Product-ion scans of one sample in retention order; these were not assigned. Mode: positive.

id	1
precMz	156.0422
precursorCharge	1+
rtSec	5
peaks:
#1 72.9375 | 57
#2 74.0968 | 20
#3 90.9479 | 25
#4 108.9584 | 3
#5 113.9639 | 77
#6 115.9641 | 6
#7 130.0634 | 12
#8 131.9745 | 47
#9 132.9590 | 13
#10 156.0424 | 100

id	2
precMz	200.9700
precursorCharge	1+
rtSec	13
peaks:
#1 84.9599 | 24
#2 102.9703 | 5
#3 134.9990 | 22
#4 153.0096 | 10
#5 162.9940 | 24
#6 172.9783 | 10
#7 190.9889 | 100
#8 191.9898 | 11
#9 200.9731 | 20

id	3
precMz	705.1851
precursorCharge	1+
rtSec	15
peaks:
#1 362.0994 | 13
#2 363.0576 | 5
#3 365.1044 | 5
#4 381.0706 | 5
#5 423.0809 | 41
#6 485.3042 | 35
#7 486.3049 | 12
#8 543.1332 | 82
#9 544.1390 | 5
#10 705.1863 | 100

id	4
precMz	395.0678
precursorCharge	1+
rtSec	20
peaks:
#1 145.0348 | 17
#2 169.0347 | 70
#3 181.0346 | 25
#4 187.0453 | 67
#5 189.0244 | 18
#6 199.0453 | 29
#7 213.0246 | 20
#8 231.0352 | 32
#9 275.0251 | 100
#10 287.0248 | 43

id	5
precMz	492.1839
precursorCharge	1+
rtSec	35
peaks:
#1 60.0561 | 46
#2 86.0351 | 53
#3 260.1033 | 37
#4 278.1138 | 100
#5 279.1166 | 4
#6 286.0816 | 35
#7 407.1563 | 37

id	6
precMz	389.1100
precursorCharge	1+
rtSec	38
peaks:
#1 70.0655 | 47
#2 84.0810 | 64
#3 86.0967 | 57
#4 87.0443 | 53
#5 97.0287 | 37
#6 129.1022 | 100
#7 150.0551 | 40
#8 203.0530 | 35
#9 209.0795 | 33
#10 231.0328 | 52

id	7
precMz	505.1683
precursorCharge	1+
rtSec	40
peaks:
#1 70.0657 | 3
#2 125.9532 | 3
#3 143.0315 | 3
#4 161.8604 | 4
#5 175.0369 | 18
#6 198.0768 | 18
#7 304.2382 | 4
#8 312.9575 | 4
#9 505.1689 | 100

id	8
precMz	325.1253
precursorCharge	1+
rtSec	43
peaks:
#1 70.0657 | 4
#2 71.9740 | 3
#3 98.8993 | 3
#4 130.0858 | 4
#5 138.0915 | 4
#6 256.8662 | 4
#7 325.1270 | 100

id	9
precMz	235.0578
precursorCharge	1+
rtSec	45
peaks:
#1 69.0339 | 5
#2 95.0493 | 7
#3 158.9744 | 4
#4 175.0389 | 5
#5 179.0700 | 5
#6 205.0462 | 4
#7 207.0307 | 5
#8 211.9404 | 4
#9 218.0936 | 4
#10 235.0580 | 100

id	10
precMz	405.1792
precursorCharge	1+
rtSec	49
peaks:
#1 199.0645 | 43
#2 217.0751 | 54
#3 227.0595 | 20
#4 235.0854 | 7
#5 245.0700 | 100
#6 246.0731 | 5
#7 263.0808 | 11
#8 341.1641 | 8
#9 343.1377 | 5
#10 359.1746 | 8

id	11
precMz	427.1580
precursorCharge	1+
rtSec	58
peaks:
#1 189.0518 | 8
#2 265.1048 | 35
#3 427.1622 | 100

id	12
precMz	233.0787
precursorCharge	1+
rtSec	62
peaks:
#1 72.0812 | 5
#2 74.0604 | 4
#3 104.1071 | 4
#4 121.0649 | 4
#5 124.0327 | 3
#6 133.0764 | 5
#7 145.0651 | 4
#8 149.8478 | 4
#9 215.0581 | 5
#10 233.0791 | 100

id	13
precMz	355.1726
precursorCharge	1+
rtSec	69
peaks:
#1 70.0654 | 11
#2 215.0593 | 9
#3 231.0896 | 8
#4 246.9283 | 7
#5 257.0457 | 7
#6 355.1754 | 100

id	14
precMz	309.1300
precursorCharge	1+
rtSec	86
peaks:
#1 61.8954 | 3
#2 63.0222 | 3
#3 148.1125 | 6
#4 180.1017 | 3
#5 205.9063 | 3
#6 305.0371 | 3
#7 309.1312 | 100

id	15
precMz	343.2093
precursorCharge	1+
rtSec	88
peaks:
#1 70.0655 | 2
#2 106.1042 | 2
#3 158.9441 | 2
#4 175.8503 | 2
#5 181.0498 | 16
#6 196.9993 | 2
#7 264.2924 | 2
#8 292.0129 | 2
#9 325.1620 | 2
#10 343.2097 | 100

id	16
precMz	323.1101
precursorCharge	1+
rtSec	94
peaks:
#1 139.0382 | 5
#2 169.1754 | 4
#3 197.0265 | 6
#4 247.7595 | 4
#5 304.1455 | 16
#6 305.1396 | 7
#7 323.1103 | 100

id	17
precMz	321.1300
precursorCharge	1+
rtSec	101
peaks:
#1 119.0021 | 4
#2 163.0276 | 3
#3 207.0539 | 11
#4 233.0715 | 10
#5 277.0960 | 4
#6 303.1418 | 100
#7 321.1284 | 30

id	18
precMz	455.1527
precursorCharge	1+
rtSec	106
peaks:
#1 52.9422 | 4
#2 57.9742 | 4
#3 139.0390 | 19
#4 143.9365 | 5
#5 363.8490 | 5
#6 455.1530 | 100

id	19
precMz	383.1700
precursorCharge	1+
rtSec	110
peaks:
#1 70.0655 | 7
#2 76.9591 | 5
#3 108.9985 | 6
#4 160.0824 | 6
#5 383.1661 | 100

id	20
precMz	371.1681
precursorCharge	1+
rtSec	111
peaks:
#1 70.0653 | 21
#2 81.0764 | 14
#3 89.0599 | 54
#4 348.2036 | 14
#5 371.1677 | 100

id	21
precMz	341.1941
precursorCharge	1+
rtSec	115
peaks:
#1 70.0655 | 6
#2 112.0872 | 2
#3 120.1100 | 3
#4 164.1092 | 2
#5 185.0816 | 3
#6 223.9495 | 2
#7 232.9307 | 2
#8 323.1471 | 5
#9 341.1947 | 100

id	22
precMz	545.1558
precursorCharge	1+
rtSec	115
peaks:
#1 86.0676 | 5
#2 147.8361 | 6
#3 151.8555 | 7
#4 199.0281 | 14
#5 217.0391 | 100
#6 235.0490 | 34
#7 404.4346 | 6
#8 545.1539 | 15

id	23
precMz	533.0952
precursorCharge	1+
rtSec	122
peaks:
#1 132.9584 | 14
#2 158.9743 | 30
#3 186.9693 | 14
#4 198.9695 | 41
#5 200.9851 | 100
#6 216.9800 | 49
#7 234.9908 | 95
#8 283.9980 | 14
#9 311.0200 | 28
#10 341.0328 | 26

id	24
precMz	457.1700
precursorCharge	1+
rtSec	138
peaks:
#1 70.0654 | 9
#2 86.0967 | 6
#3 112.0136 | 4
#4 185.0432 | 7
#5 215.8438 | 5
#6 259.0793 | 6
#7 306.1313 | 5
#8 338.3907 | 5
#9 425.1430 | 6
#10 457.1667 | 100

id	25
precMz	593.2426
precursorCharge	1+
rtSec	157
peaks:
#1 203.0530 | 9
#2 223.1312 | 12
#3 267.1199 | 11
#4 285.1312 | 70
#5 289.0902 | 10
#6 331.1014 | 10
#7 349.1115 | 48
#8 350.1168 | 5
#9 447.1858 | 29
#10 593.2433 | 100

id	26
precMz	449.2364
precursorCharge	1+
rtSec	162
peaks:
#1 70.0656 | 3
#2 217.0751 | 35
#3 231.0559 | 3
#4 235.0854 | 12
#5 273.1008 | 13
#6 349.1214 | 3
#7 391.1948 | 86
#8 392.2012 | 3
#9 449.2383 | 100

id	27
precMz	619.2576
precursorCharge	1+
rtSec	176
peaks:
#1 203.0535 | 11
#2 249.1462 | 23
#3 289.0895 | 20
#4 293.1363 | 12
#5 311.1465 | 100
#6 312.1485 | 8
#7 331.1025 | 7
#8 349.1110 | 64
#9 473.2005 | 46
#10 619.2622 | 95

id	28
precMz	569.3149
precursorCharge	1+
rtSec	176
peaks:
#1 249.1123 | 11
#2 569.3154 | 100

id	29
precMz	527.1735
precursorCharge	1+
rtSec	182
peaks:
#1 70.0656 | 6
#2 181.0862 | 58
#3 184.0735 | 6
#4 203.0595 | 6
#5 229.0748 | 28
#6 247.0862 | 15
#7 265.1117 | 7
#8 283.1217 | 100
#9 301.1327 | 100
#10 527.1705 | 15

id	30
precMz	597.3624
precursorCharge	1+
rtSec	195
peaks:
#1 70.0656 | 10
#2 81.0338 | 15
#3 83.0494 | 11
#4 86.0966 | 10
#5 93.0703 | 9
#6 184.0743 | 13
#7 205.0870 | 24
#8 217.0869 | 9
#9 219.0629 | 9
#10 597.3679 | 100

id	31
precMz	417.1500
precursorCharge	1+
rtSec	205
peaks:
#1 145.0650 | 5
#2 167.0706 | 100
#3 168.0741 | 4
#4 173.0600 | 21
#5 181.0498 | 24
#6 205.0863 | 4
#7 233.0813 | 9
#8 235.0973 | 5
#9 387.1441 | 9
#10 417.1540 | 17

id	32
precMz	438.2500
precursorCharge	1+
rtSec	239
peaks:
#1 89.0599 | 100
#2 93.0701 | 50
#3 95.0492 | 57
#4 107.0491 | 48
#5 107.0856 | 55
#6 123.0432 | 51
#7 123.0806 | 56
#8 125.0966 | 61
#9 149.0960 | 51
#10 273.1226 | 54

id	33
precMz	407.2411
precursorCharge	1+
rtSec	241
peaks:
#1 70.0656 | 8
#2 99.0443 | 10
#3 107.0856 | 11
#4 109.0650 | 10
#5 125.0963 | 10
#6 127.1121 | 8
#7 149.0586 | 11
#8 165.0906 | 8
#9 251.1269 | 8
#10 407.2431 | 100

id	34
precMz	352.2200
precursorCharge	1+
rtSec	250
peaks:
#1 81.0701 | 57
#2 93.0700 | 61
#3 95.0857 | 40
#4 99.0443 | 52
#5 99.0806 | 35
#6 107.0857 | 44
#7 111.0805 | 39
#8 119.0859 | 37
#9 125.0966 | 41
#10 352.2172 | 100

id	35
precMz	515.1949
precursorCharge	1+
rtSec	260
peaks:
#1 56.9654 | 6
#2 179.0016 | 13
#3 189.0434 | 13
#4 191.0590 | 18
#5 197.0123 | 98
#6 215.0228 | 35
#7 295.0853 | 100
#8 296.0891 | 7
#9 313.0957 | 19
#10 399.1128 | 13

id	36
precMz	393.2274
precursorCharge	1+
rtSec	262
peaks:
#1 81.0700 | 14
#2 95.0858 | 16
#3 99.0443 | 13
#4 107.0858 | 15
#5 109.0651 | 14
#6 121.1016 | 13
#7 125.0959 | 16
#8 127.1120 | 16
#9 163.1117 | 15
#10 393.2250 | 100

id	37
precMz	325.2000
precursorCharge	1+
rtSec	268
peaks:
#1 81.0702 | 29
#2 93.0701 | 24
#3 95.0855 | 32
#4 97.0650 | 43
#5 109.1014 | 24
#6 123.0805 | 24
#7 137.0964 | 27
#8 155.1071 | 37
#9 289.1807 | 25
#10 325.1970 | 100

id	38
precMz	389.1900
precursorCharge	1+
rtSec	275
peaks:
#1 81.0700 | 10
#2 93.0698 | 5
#3 95.0855 | 8
#4 105.0700 | 5
#5 109.0650 | 9
#6 123.0805 | 10
#7 125.0967 | 8
#8 127.1119 | 5
#9 175.0743 | 9
#10 389.1940 | 100

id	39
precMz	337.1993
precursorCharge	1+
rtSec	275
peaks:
#1 71.0857 | 5
#2 81.0699 | 11
#3 93.0698 | 11
#4 95.0853 | 12
#5 97.0646 | 7
#6 99.0440 | 7
#7 107.0853 | 11
#8 125.0958 | 5
#9 167.0701 | 11
#10 337.1976 | 100

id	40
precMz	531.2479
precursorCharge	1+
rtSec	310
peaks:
#1 189.0430 | 5
#2 201.0436 | 28
#3 207.0544 | 16
#4 219.0545 | 100
#5 237.0652 | 12
#6 275.1172 | 5
#7 303.1116 | 66
#8 321.1222 | 26
#9 401.1129 | 5
#10 457.1764 | 14

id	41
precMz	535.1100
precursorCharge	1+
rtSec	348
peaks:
#1 105.0337 | 41
#2 149.0600 | 100
#3 150.0634 | 4
#4 150.9844 | 12
#5 212.9849 | 10
#6 220.9899 | 5
#7 239.0005 | 13
#8 265.0159 | 18
#9 283.0264 | 28
#10 343.0270 | 7

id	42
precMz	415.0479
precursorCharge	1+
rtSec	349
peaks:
#1 105.0337 | 32
#2 119.0856 | 4
#3 125.0964 | 5
#4 149.0601 | 100
#5 150.0632 | 6
#6 150.9842 | 8
#7 212.9847 | 6
#8 239.0005 | 7
#9 265.0162 | 8
#10 283.0266 | 15

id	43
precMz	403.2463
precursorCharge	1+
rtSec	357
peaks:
#1 69.0703 | 2
#2 81.0701 | 3
#3 97.1012 | 2
#4 99.0442 | 2
#5 99.0807 | 3
#6 107.0855 | 2
#7 125.0964 | 2
#8 133.1013 | 2
#9 149.0606 | 3
#10 403.2467 | 100

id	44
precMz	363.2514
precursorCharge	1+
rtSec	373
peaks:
#1 69.0705 | 5
#2 81.0703 | 7
#3 85.0648 | 5
#4 93.0701 | 8
#5 95.0858 | 5
#6 99.0808 | 4
#7 109.1013 | 7
#8 119.0855 | 5
#9 260.2921 | 4
#10 363.2515 | 100

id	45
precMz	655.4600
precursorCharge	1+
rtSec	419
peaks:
#1 89.0599 | 6
#2 133.0862 | 3
#3 335.1666 | 18
#4 336.1823 | 7
#5 337.1829 | 100
#6 338.1862 | 9
#7 355.1938 | 54
#8 356.1974 | 5
#9 378.2098 | 4

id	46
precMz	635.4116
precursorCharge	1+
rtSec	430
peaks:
#1 87.0463 | 6
#2 89.0619 | 37
#3 133.0884 | 23
#4 177.1128 | 5
#5 337.2051 | 49
#6 338.2079 | 4
#7 355.2162 | 100
#8 356.2195 | 8
#9 373.2266 | 11
#10 635.4097 | 25

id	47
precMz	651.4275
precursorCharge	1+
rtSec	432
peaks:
#1 89.0599 | 7
#2 351.1622 | 10
#3 352.1818 | 3
#4 353.1779 | 38
#5 354.1825 | 3
#6 369.1714 | 7
#7 370.1913 | 5
#8 371.1888 | 100
#9 372.1922 | 10

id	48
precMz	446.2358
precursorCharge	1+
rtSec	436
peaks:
#1 177.0289 | 17
#2 179.0681 | 61
#3 259.0343 | 54
#4 287.1019 | 17
#5 315.0968 | 60
#6 333.1075 | 19
#7 343.1651 | 22
#8 389.1704 | 55
#9 390.1739 | 18
#10 446.2366 | 100

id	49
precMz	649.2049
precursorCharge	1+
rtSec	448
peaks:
#1 58.8909 | 3
#2 67.9356 | 3
#3 71.0857 | 3
#4 92.0848 | 3
#5 105.0336 | 53
#6 120.0720 | 3
#7 149.0601 | 100
#8 436.2358 | 4
#9 620.2196 | 5
#10 649.2039 | 29

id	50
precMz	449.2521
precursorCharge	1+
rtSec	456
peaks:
#1 57.0704 | 8
#2 71.0860 | 11
#3 81.0701 | 7
#4 85.1013 | 12
#5 87.0442 | 10
#6 89.0597 | 13
#7 89.0691 | 7
#8 133.0862 | 7
#9 375.7382 | 8
#10 449.2519 | 100

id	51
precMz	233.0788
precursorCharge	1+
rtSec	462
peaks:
#1 59.0496 | 27
#2 95.0863 | 4
#3 172.7975 | 6
#4 230.7387 | 5
#5 233.0787 | 100

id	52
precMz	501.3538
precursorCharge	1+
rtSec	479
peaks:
#1 57.0704 | 4
#2 71.0860 | 3
#3 81.0703 | 3
#4 83.0857 | 3
#5 85.1017 | 3
#6 89.0598 | 3
#7 119.0857 | 3
#8 133.0863 | 4
#9 329.2087 | 2
#10 501.3566 | 100

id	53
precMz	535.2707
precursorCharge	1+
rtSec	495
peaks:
#1 52.0234 | 3
#2 57.0705 | 5
#3 71.0858 | 4
#4 85.1014 | 5
#5 86.8863 | 3
#6 133.1022 | 4
#7 196.2307 | 3
#8 313.9003 | 3
#9 349.2597 | 3
#10 535.2700 | 100

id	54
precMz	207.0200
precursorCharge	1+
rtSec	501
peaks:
#1 113.9638 | 7
#2 115.9643 | 100
#3 116.9718 | 5
#4 131.9745 | 4
#5 133.9748 | 39
#6 148.0870 | 5
#7 156.9911 | 5
#8 165.1135 | 6
#9 165.9911 | 5
#10 184.0020 | 11

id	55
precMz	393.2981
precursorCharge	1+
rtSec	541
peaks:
#1 281.1721 | 3
#2 383.6543 | 3
#3 393.2982 | 100

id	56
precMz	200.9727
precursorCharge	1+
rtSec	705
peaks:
#1 61.9331 | 59
#2 74.0966 | 65
#3 85.9425 | 63
#4 90.9767 | 61
#5 150.9746 | 88
#6 155.9751 | 100
#7 160.0990 | 80
#8 161.0951 | 74
#9 177.9577 | 78
#10 178.0034 | 74

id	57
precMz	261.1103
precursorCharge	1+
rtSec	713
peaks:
#1 57.9353 | 7
#2 58.0657 | 5
#3 84.9602 | 9
#4 89.9160 | 5
#5 120.9438 | 5
#6 194.8766 | 5
#7 217.9027 | 6
#8 240.2767 | 6
#9 256.8895 | 6
#10 261.1093 | 100

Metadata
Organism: Homo sapiens
Mass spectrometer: Q Exactive
Run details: material: feces; method: C18 RP-UHPLC Q Exactive positive; extract: 50% ethanol; swab type: S2
Data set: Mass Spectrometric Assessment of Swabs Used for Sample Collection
